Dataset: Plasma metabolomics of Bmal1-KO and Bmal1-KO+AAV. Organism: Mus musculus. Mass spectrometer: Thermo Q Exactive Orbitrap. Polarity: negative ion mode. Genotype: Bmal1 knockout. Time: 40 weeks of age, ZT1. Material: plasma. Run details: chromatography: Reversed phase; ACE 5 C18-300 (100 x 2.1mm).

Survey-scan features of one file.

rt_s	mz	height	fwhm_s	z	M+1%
805	113.989	1.0e5	25	-	-
806	180.973	2.9e5	22	-	-
806	102.956	1.2e5	11	-	-
806	158.978	2.8e5	22	1	12
806	552.330	5.9e5	5	1	31
806	248.960	2.5e5	12	-	-
807	353.200	3.3e5	4	1	18
807	129.976	1.3e5	12	-	-
807	316.947	1.0e5	10	-	-
808	550.351	1.1e5	4	1	32
809	309.168	2.9e5	3	1	17
809	526.293	3.2e5	3	1	34
810	552.273	2.2e5	3	1	30
810	658.333	1.2e5	4	1	34
810	502.294	3.8e5	4	1	30
811	528.272	1.3e5	3	1	31
811	397.226	1.6e5	4	1	24
811	277.192	1.4e5	3	1	22
811	311.222	5.6e5	3	1	20
813	480.305	2.9e5	4	1	25
813	530.301	3.4e5	4	1	26
813	299.222	2.0e5	3	1	23
813	676.305	1.6e5	5	1	34
814	520.265	4.0e5	3	1	24
814	947.609	2.4e5	2	1	47
815	317.212	2.8e5	3	1	21
815	312.172	2.4e5	12	-	-
816	832.598	1.0e5	22	-	-
816	614.345	4.7e5	3	1	35
817	526.293	3.8e5	3	1	31
817	271.228	3.5e5	3	1	19
817	421.226	1.2e5	4	1	22
817	658.333	4.4e5	4	1	32
818	377.197	1.5e5	3	1	28
818	580.317	1.0e5	4	1	39
819	295.227	9.2e5	3	1	19
819	455.316	1.0e5	3	1	29
819	243.196	1.6e5	5	-	-
820	802.559	4.7e5	23	-	-
820	345.132	1.5e5	3	1	19
820	804.572	1.5e5	23	1	43
820	854.591	1.0e5	22	-	-
820	830.590	5.9e5	23	1	51
820	297.243	2.0e5	3	1	21
820	828.574	2.0e5	22	1	47
820	803.563	2.4e5	23	-	-
820	826.559	1.7e5	23	1	52
821	676.305	1.6e5	2	1	33
823	481.309	3.6e5	5	-	-
823	614.346	5.2e5	5	1	35
823	528.310	2.0e5	3	-	-
824	531.304	1.6e5	8	-	-
824	532.298	2.2e5	8	-	-
825	267.196	6.2e5	3	1	19
825	530.301	5.9e5	8	-	-
825	335.184	1.4e5	3	1	11
826	973.623	2.1e5	3	-	-
826	438.299	1.4e5	3	1	18
826	974.632	1.1e5	3	1	36
829	676.305	1.6e5	6	-	-
829	297.243	8.1e5	6	1	19
831	377.196	2.0e5	4	1	22
831	584.356	7.0e5	3	1	30
831	248.960	1.5e5	5	-	-
831	312.172	1.5e5	8	-	-
831	616.361	2.1e5	3	1	34
831	503.338	1.1e5	3	1	31
831	504.309	1.0e5	3	1	34
832	457.332	2.5e5	3	1	30
832	565.332	1.3e5	8	-	-
832	501.322	1.2e5	3	1	33
832	455.316	3.6e5	3	1	30
832	311.168	7.6e5	8	-	-
832	599.319	8.0e5	4	1	30
833	295.227	1.3e5	3	1	23
834	271.228	4.0e5	3	1	16
834	702.321	1.6e5	8	-	-
835	557.322	1.4e5	6	-	-
835	506.319	6.3e5	4	1	26
835	556.317	4.5e5	5	-	-
835	558.315	1.6e5	5	1	24
838	588.330	1.3e5	1	1	20
838	343.227	7.6e5	3	1	24
839	616.361	4.7e5	3	1	38
839	433.236	1.3e5	24	-	-
841	165.041	5.9e5	3	-	-
841	313.238	1.9e5	3	1	23
841	504.309	2.1e5	3	1	27
842	243.196	6.7e5	3	1	17
842	592.361	4.9e5	4	1	33
842	387.215	3.7e5	3	1	24
845	174.956	4.4e5	52	-	-
845	158.978	2.0e5	44	-	-
845	466.293	1.5e5	3	1	26
846	831.594	3.8e5	52	1	34
846	257.131	1.7e5	3	1	16
846	827.563	1.2e5	51	-	-
846	267.160	1.2e5	3	1	20
846	293.179	7.1e5	5	1	17
847	830.590	8.1e5	53	-	-
